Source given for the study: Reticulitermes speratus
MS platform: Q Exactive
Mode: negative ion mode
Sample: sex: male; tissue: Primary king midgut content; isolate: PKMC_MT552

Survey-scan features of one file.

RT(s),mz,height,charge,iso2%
322,308.8646,7.0e4,-,-
322,618.7640,6.9e4,-,-
322,328.8273,5.7e4,-,-
322,469.7803,5.2e4,-,-
322,297.8272,5.0e4,-,-
324,440.9112,1.3e5,-,-
324,340.8355,1.2e5,-,-
324,534.8035,1.2e5,-,-
324,379.8772,5.2e4,-,-
340,297.8272,5.7e4,-,-
340,378.9079,5.1e4,-,-
342,482.7891,1.9e5,-,-
342,326.8299,1.1e5,-,-
342,337.8618,9.3e4,-,-
342,340.8538,7.9e4,-,-
342,408.8230,6.5e4,-,-
342,486.7864,5.6e4,-,-
344,228.9599,1.5e5,-,-
347,294.9467,1.6e5,-,-
356,482.7890,2.0e5,-,-
356,326.8300,1.3e5,1,-
356,334.8637,9.5e4,-,-
356,480.7939,4.9e4,-,-
360,258.9520,7.4e4,-,-
360,476.7754,6.4e4,-,-
360,334.8794,6.0e4,-,-
363,265.1481,7.6e5,1,5
363,333.1355,6.0e4,-,-
372,297.1529,1.1e5,1,-
372,242.9757,5.6e4,-,-
376,482.7887,2.0e5,-,-
376,326.8299,1.5e5,-,-
376,408.8230,6.7e4,-,-
376,476.7757,6.7e4,-,-
385,327.8772,5.8e4,-,-
393,386.8413,9.8e4,-,-
393,492.8200,9.1e4,-,-
393,224.9649,6.4e4,-,-
393,566.7715,6.2e4,-,-
395,257.9595,5.4e4,-,-
397,308.8644,7.5e4,-,-
397,297.1529,6.4e4,-,-
397,481.7919,6.0e4,-,-
407,336.8587,7.5e5,-,-
407,453.7861,8.2e4,-,-
407,476.7756,7.3e4,-,-
409,396.8375,1.2e5,-,-
409,554.7190,6.5e4,-,-
409,328.8274,5.5e4,-,-
409,408.7881,5.1e4,-,-
414,660.7077,6.0e4,-,-
416,404.8460,1.3e5,-,-
416,380.8655,5.0e4,-,-
416,602.7914,4.9e4,-,-
416,336.8798,4.6e4,-,-
418,482.7886,2.1e5,-,-
418,326.8299,1.6e5,-,-
418,340.8356,1.4e5,-,-
418,424.8326,1.3e5,-,-
418,334.8637,1.1e5,-,-
418,618.7642,7.3e4,-,-
418,488.8070,7.1e4,-,-
418,334.8793,5.5e4,-,-
422,308.9354,7.4e4,-,-
426,254.9566,2.0e5,-,-
426,336.9308,4.8e4,-,-
430,554.7184,5.0e4,-,-
432,408.8599,6.6e4,-,-
436,253.9603,6.6e4,-,-
461,309.1742,3.1e5,1,-
479,311.1688,3.4e5,1,-
485,288.9271,6.3e4,-,-
486,482.7889,2.0e5,-,-
486,408.8227,8.2e4,-,-
486,488.8073,7.8e4,-,-
491,424.8674,6.2e4,-,-
506,396.8377,8.0e4,-,-
506,481.7918,5.6e4,-,-
506,308.8645,5.4e4,-,-
506,480.7931,4.6e4,-,-
512,353.2003,1.4e5,-,-
515,311.1688,2.0e5,1,-
524,482.7892,2.0e5,-,-
524,340.8355,1.3e5,-,-
524,453.7861,7.3e4,-,-
524,476.7758,7.2e4,-,-
526,306.9376,1.5e5,-,-
537,397.2264,8.3e4,-,-
554,421.2266,9.3e4,-,-
558,518.8314,5.2e4,-,-
570,482.7889,1.8e5,-,-
570,308.8643,6.6e4,-,-
570,305.8607,5.1e4,-,-
570,476.7758,5.0e4,-,-
572,492.8204,7.3e4,1,-
576,480.7935,4.9e4,-,-
590,482.7889,2.1e5,-,-
590,396.8375,9.5e4,-,-
590,308.8643,7.4e4,-,-
590,328.8278,4.7e4,-,-
598,325.1842,4.3e5,1,-
603,293.1795,4.5e5,1,-
605,297.2435,7.3e4,-,-
606,618.7639,6.1e4,-,-
606,566.7716,5.0e4,-,-
608,336.8587,8.8e5,-,-
608,482.7885,2.5e5,1,44
608,466.8158,2.5e5,-,-
608,326.8299,1.9e5,-,-
608,340.8355,1.4e5,-,-
608,386.8414,1.3e5,-,-
608,534.8035,1.3e5,-,-
608,334.8639,1.1e5,-,-
608,396.8375,1.0e5,-,-
608,492.8202,8.8e4,-,-
608,488.8073,8.4e4,-,-
608,408.8231,7.2e4,-,-
608,476.7759,6.4e4,-,-
608,408.7882,6.1e4,-,-
608,325.8328,5.7e4,-,-
639,482.7890,2.2e5,-,-
639,325.1844,2.1e5,1,-
639,424.8329,1.2e5,-,-
639,308.8641,7.9e4,-,-
639,476.7758,7.4e4,-,-
639,618.7645,7.0e4,-,-
639,481.7920,6.7e4,-,-
639,554.7184,6.6e4,-,-
639,334.8794,6.4e4,-,-
639,634.7377,5.0e4,-,-
656,334.8797,6.5e4,-,-
659,430.3899,7.1e4,-,-
677,453.7862,4.9e4,-,-
688,792.8974,6.6e4,-,-
691,698.9106,9.1e4,-,-
710,326.9028,1.4e5,-,-
710,492.8205,9.3e4,-,-
710,396.8375,7.1e4,-,-
710,480.7935,4.9e4,-,-
712,336.8588,9.4e5,-,-
712,320.8863,5.5e5,-,-
712,349.2054,4.0e5,1,-
712,482.7888,2.9e5,1,40
712,466.8162,2.3e5,-,-
712,258.9160,2.1e5,-,-
712,340.8355,1.9e5,-,-
712,326.8299,1.6e5,-,-
712,534.8036,1.4e5,1,-
712,386.8410,1.2e5,1,-
712,424.8327,1.2e5,-,-
712,334.8640,1.2e5,-,-
712,521.7737,1.1e5,-,-
712,498.7838,9.4e4,-,-
712,618.7635,8.7e4,1,-
712,554.7186,8.6e4,-,-
712,476.7753,8.4e4,-,-
712,308.8642,7.6e4,-,-
712,334.8794,7.0e4,-,-
712,453.7865,6.4e4,-,-
712,350.9118,5.6e4,-,-
712,566.7715,5.2e4,-,-
712,328.8284,4.7e4,-,-
717,337.2056,1.8e5,1,-
720,528.2728,4.6e4,-,-
727,339.1998,3.4e5,1,-
730,482.7889,2.4e5,-,-
730,386.8415,1.3e5,-,-
730,554.7188,9.1e4,-,-
730,308.8643,8.8e4,-,-
730,408.8230,8.2e4,-,-
730,481.7917,8.0e4,-,-
730,476.7759,7.7e4,-,-
730,325.8331,4.8e4,-,-
730,465.8195,4.7e4,-,-
735,504.2731,1.4e5,-,-
746,472.8335,2.1e5,1,-
746,388.8738,1.7e5,-,-
748,336.8588,8.2e5,-,-
748,482.7886,2.6e5,-,-
748,340.8356,1.6e5,-,-
748,404.8463,1.6e5,-,-
748,326.8299,1.4e5,1,-
748,386.8414,1.1e5,1,-
748,488.8074,1.0e5,-,-
748,424.8330,9.6e4,-,-
748,308.8643,8.8e4,-,-
748,492.8203,8.3e4,-,-
748,476.7751,8.3e4,-,-
748,310.8575,7.6e4,-,-
748,540.8212,7.0e4,-,-
748,618.7650,6.7e4,-,-
748,453.7865,5.8e4,-,-
748,408.7884,4.6e4,-,-
765,524.7749,4.7e4,-,-
768,381.2317,9.2e4,-,-
797,425.2577,4.7e4,-,-
805,336.8588,8.5e5,-,-
805,482.7887,2.4e5,1,-
805,466.8159,2.3e5,-,-
805,472.8337,2.2e5,-,-
